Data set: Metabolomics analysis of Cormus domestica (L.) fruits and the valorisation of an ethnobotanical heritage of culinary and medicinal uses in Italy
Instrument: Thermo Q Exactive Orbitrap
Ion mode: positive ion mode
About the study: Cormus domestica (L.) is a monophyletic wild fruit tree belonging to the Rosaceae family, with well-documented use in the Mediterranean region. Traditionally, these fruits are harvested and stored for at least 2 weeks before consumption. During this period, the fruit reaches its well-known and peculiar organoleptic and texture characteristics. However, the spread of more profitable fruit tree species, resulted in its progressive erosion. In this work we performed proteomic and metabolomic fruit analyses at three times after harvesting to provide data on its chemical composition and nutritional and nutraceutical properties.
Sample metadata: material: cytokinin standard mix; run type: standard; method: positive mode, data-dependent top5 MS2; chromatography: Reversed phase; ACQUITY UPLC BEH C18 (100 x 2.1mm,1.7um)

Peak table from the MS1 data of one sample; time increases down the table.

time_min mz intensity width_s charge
10.88 133.9725 1.9e5 5 -
10.89 305.2449 9.4e5 4 -
10.89 183.1018 2.8e5 8 -
10.89 196.0136 2.5e5 14 -
10.89 162.9068 2.1e5 8 -
10.90 74.0680 3.9e5 104 -
10.90 201.0730 3.7e5 29 -
10.90 486.8666 2.3e5 13 -
10.90 696.8460 2.3e5 10 -
10.92 349.2710 7.2e5 6 -
10.92 191.0312 3.6e5 53 -
10.92 237.0740 2.3e5 7 -
10.92 210.9054 2.2e5 7 -
10.93 157.0468 3.3e5 46 -
10.93 331.2160 2.9e5 13 -
10.93 449.3593 2.8e5 13 -
10.93 138.9892 2.8e5 87 -
10.93 74.0972 2.7e5 6 -
10.93 91.9798 2.7e5 6 -
10.93 465.3549 2.6e5 5 -
10.93 269.1720 2.5e5 17 -
10.93 249.1095 2.4e5 6 -
10.94 162.9915 1.1e6 10 -
10.94 87.0828 3.1e5 3 -
10.94 295.1514 2.8e5 5 -
10.94 241.1043 2.5e5 16 -
10.94 225.1455 2.1e5 6 -
10.96 436.3780 1.4e6 4 -
10.96 408.3467 1.4e6 4 -
10.96 317.1145 3.8e5 30 -
10.96 169.0828 2.6e5 14 -
10.96 167.1069 2.6e5 8 -
10.96 186.1179 2.5e5 10 -
10.96 169.1222 2.1e5 9 -
10.97 149.0069 6.6e5 14 -
10.97 107.0490 4.8e5 4 -
10.97 143.0357 3.5e5 214 -
10.97 150.0083 3.3e5 38 -
10.97 187.0576 2.6e5 13 -
10.97 281.1356 2.3e5 14 -
10.97 165.0881 2.0e5 10 -
10.98 255.1199 3.2e5 64 -
10.98 165.9877 2.8e5 8 -
10.98 298.1995 2.7e5 18 -
10.98 389.3028 2.4e5 3 -
11.00 259.0937 3.4e5 30 -
11.00 125.1072 2.3e5 9 -
11.02 132.1017 2.6e5 50 -
11.02 104.0704 2.3e5 7 -
11.03 332.2923 5.1e5 6 -
11.03 450.8594 2.9e5 14 -
11.03 133.0389 2.6e5 12 -
11.03 195.1224 2.6e5 24 -
11.05 143.0701 1.6e6 5 -
11.05 402.3578 1.4e6 4 -
11.05 101.0596 1.2e6 5 -
11.05 175.0962 1.1e6 3 -
11.05 107.0701 3.1e5 5 -
11.05 278.8930 2.9e5 33 -
11.05 84.0806 2.7e5 7 -
11.05 157.0018 2.3e5 6 -
11.06 125.0595 2.3e5 5 -
11.07 427.3178 4.7e5 5 -
11.07 196.0137 2.9e5 6 -
11.09 149.0069 7.0e5 6 -
11.09 107.0370 2.2e5 6 -
11.10 360.3233 9.1e5 2 -
11.11 338.2838 1.3e6 2 -
11.11 149.0056 7.6e5 11 -
11.11 116.9814 6.0e5 26 -
11.11 156.9539 3.4e5 89 -
11.13 548.6123 8.0e5 4 -
11.13 125.1071 2.7e5 9 -
11.13 325.2713 2.5e5 6 -
11.16 405.2429 5.7e5 6 -
11.16 167.0675 2.7e5 38 -
11.16 210.9364 2.4e5 7 -
11.18 311.1826 2.2e5 9 -
11.19 183.1005 3.3e5 10 -
11.19 98.9610 3.3e5 79 -
11.19 143.1064 3.0e5 12 -
11.19 111.0803 2.8e5 11 -
11.19 372.8814 2.8e5 5 -
11.19 157.0018 2.3e5 9 -
11.19 130.9632 2.3e5 4 -
11.20 135.9924 3.0e5 14 -
11.23 193.0554 2.5e5 6 -
11.23 204.1415 2.4e5 11 -
11.24 162.9915 1.0e6 21 -
11.24 831.5735 6.6e5 8 1
11.24 509.2846 4.8e5 6 -
11.24 141.0908 3.4e5 92 -
11.24 281.1356 3.0e5 6 -
11.26 859.6048 5.4e5 5 -
11.26 811.6050 5.3e5 7 -
11.26 165.9877 3.0e5 32 -
11.26 187.1326 2.9e5 30 -
11.26 245.0503 2.5e5 6 -
11.26 476.9069 2.3e5 6 -
11.26 161.9856 2.1e5 7 -
11.27 216.9992 2.9e5 80 -
11.27 104.1068 2.8e5 20 -
11.27 193.0082 2.6e5 20 -
11.28 193.1308 3.0e5 25 -
11.30 83.0102 3.4e5 52 -
11.30 321.2396 2.7e5 6 -
11.31 116.9901 4.4e5 6 -
11.31 201.1483 3.2e5 10 -
11.32 492.4039 6.3e5 9 -
11.32 138.0548 2.4e5 14 -
11.34 433.3302 9.2e5 6 -
11.34 87.0830 4.7e5 13 -
11.34 351.2502 3.5e5 28 -
11.36 228.2318 3.6e5 10 -
11.36 302.2452 2.9e5 20 -
11.38 315.1776 2.6e5 10 -
11.38 192.9793 2.2e5 5 -
11.39 149.0059 6.8e5 16 -
11.39 501.3751 3.3e5 11 -
11.39 334.9145 2.9e5 21 -
11.39 289.1772 2.9e5 7 -
11.39 243.2871 2.9e5 8 -
11.39 332.0032 2.5e5 9 -
11.40 141.9583 1.1e6 44 -
11.40 372.8813 2.6e5 26 -
11.40 130.9636 2.1e5 4 -
11.42 101.0031 2.7e5 6 -
11.43 395.2762 2.6e5 5 -
11.43 287.1324 2.4e5 10 -
11.44 111.0802 2.3e5 9 -
11.46 135.9924 2.5e5 3 -
11.47 421.3285 4.1e5 3 -
11.47 159.0156 3.7e5 35 -
11.47 281.1357 2.7e5 7 -
11.47 117.1466 2.4e5 6 -
11.48 444.4042 1.6e6 2 -
11.48 155.1066 3.7e5 47 -
11.48 206.9872 2.7e5 21 -
11.50 149.0183 6.7e5 23 -
11.50 133.0396 3.0e5 23 -
11.51 94.0650 2.9e5 17 -
11.52 182.0233 3.5e5 13 -
11.52 269.2472 3.1e5 10 -
11.53 425.3615 5.8e5 10 -
11.55 262.9921 3.2e5 21 -
11.55 440.8685 2.9e5 23 -
11.55 152.0082 2.7e5 10 -
11.55 128.0680 2.6e5 7 -
11.55 161.9856 2.5e5 11 -
11.56 306.8943 6.3e5 145 -
11.56 299.1463 2.6e5 6 -
11.56 72.0806 2.2e5 5 -
11.57 240.9024 3.4e5 32 -
11.57 269.1719 3.0e5 9 -
11.59 575.4118 3.2e5 17 -
11.60 333.0483 3.1e5 37 -
11.61 367.2450 3.1e5 21 -
11.61 140.9955 2.9e5 22 -
11.61 162.9497 2.5e5 11 -
11.63 141.9583 1.1e6 32 -
11.63 162.9915 1.1e6 12 -
11.63 211.1298 3.7e5 52 -
11.63 349.2344 3.6e5 52 -
11.63 307.2241 2.8e5 6 -
11.64 149.0060 7.8e5 28 -
11.64 257.1355 3.3e5 6 -
11.64 196.0136 3.3e5 32 -
11.64 159.0153 3.3e5 7 -
11.64 262.9158 3.3e5 39 -
11.64 379.2449 3.1e5 7 -
11.64 133.0302 3.0e5 12 -
11.64 179.1035 3.0e5 10 -
11.64 249.1093 3.0e5 22 -
11.64 384.8708 2.7e5 8 -
11.65 116.9897 5.3e5 13 -
11.65 130.9640 2.6e5 10 -
11.67 125.0959 3.2e5 14 -
11.67 74.0972 3.0e5 9 -
11.67 289.1771 3.0e5 17 -
11.68 841.7242 4.2e5 36 1
11.68 206.9872 3.6e5 4 -
11.68 381.2608 3.1e5 55 -
11.68 311.1826 3.0e5 12 -
11.68 281.1356 2.9e5 7 -
11.68 199.1689 2.4e5 8 -
11.69 255.1489 3.3e5 61 -
11.71 161.9856 2.8e5 6 -
11.72 149.0182 7.6e5 13 -
11.72 133.0395 3.9e5 10 -
11.72 87.0829 3.7e5 5 -
11.72 228.2317 3.1e5 6 -
11.72 157.0017 2.9e5 9 -
11.72 389.3969 2.8e5 10 -
11.73 104.0704 3.6e5 14 -
11.73 172.0940 3.5e5 52 -
11.73 388.3420 2.7e5 7 -
11.73 287.1323 2.7e5 23 -
11.75 622.8416 3.2e5 15 -
11.75 138.0547 2.9e5 13 -
11.76 305.1569 7.0e5 131 -
